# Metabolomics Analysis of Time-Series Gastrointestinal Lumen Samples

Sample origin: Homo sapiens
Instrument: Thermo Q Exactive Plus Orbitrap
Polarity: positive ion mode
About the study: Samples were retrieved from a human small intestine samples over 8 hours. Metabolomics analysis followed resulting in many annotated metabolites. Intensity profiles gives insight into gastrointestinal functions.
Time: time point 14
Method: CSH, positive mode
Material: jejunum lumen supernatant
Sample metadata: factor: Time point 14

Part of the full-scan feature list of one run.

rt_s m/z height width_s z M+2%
710 128.0625 3.6e5 3 - -
710 163.1486 3.6e5 4 - -
710 167.0345 3.0e5 3 - -
710 358.0981 2.8e5 3 - -
710 173.1332 2.8e5 2 - -
710 159.2645 2.3e5 5 - -
710 187.1488 1.7e5 3 - -
710 750.7149 1.5e5 4 - -
710 129.0703 1.5e5 4 - -
710 179.1801 1.5e5 2 - -
710 159.5884 1.3e5 5 - -
711 447.3483 6.8e5 9 1 -
711 738.7074 3.2e5 3 - -
711 268.2279 1.5e5 3 - -
711 125.1078 8.4e5 31 - -
711 279.1601 8.4e5 53 - -
711 745.6291 6.3e5 4 1 -
711 242.1218 3.6e5 285 - -
711 367.3377 2.7e5 4 - -
711 341.3183 2.5e5 5 - -
711 302.1415 1.9e5 5 - -
711 159.6999 1.8e5 4 - -
711 130.1625 1.4e5 3 - -
712 214.1061 5.9e5 32 - -
712 214.0333 8.7e5 43 - -
712 913.8595 1.9e5 3 - -
712 401.3751 1.8e5 8 - -
713 214.0646 2.1e5 7 - -
713 170.0277 1.3e5 2 - -
713 197.1682 1.2e5 7 - -
714 1119.9347 1.4e5 3 - -
714 462.8751 1.3e5 6 - -
714 425.4476 1.3e5 2 - -
714 469.3308 1.2e5 15 - -
715 415.2741 2.8e5 12 - -
715 288.9232 2.6e5 8 - -
715 498.9030 2.3e5 13 - -
715 692.8369 2.1e5 5 - -
715 676.8668 1.7e5 11 - -
715 258.1508 1.7e5 12 - -
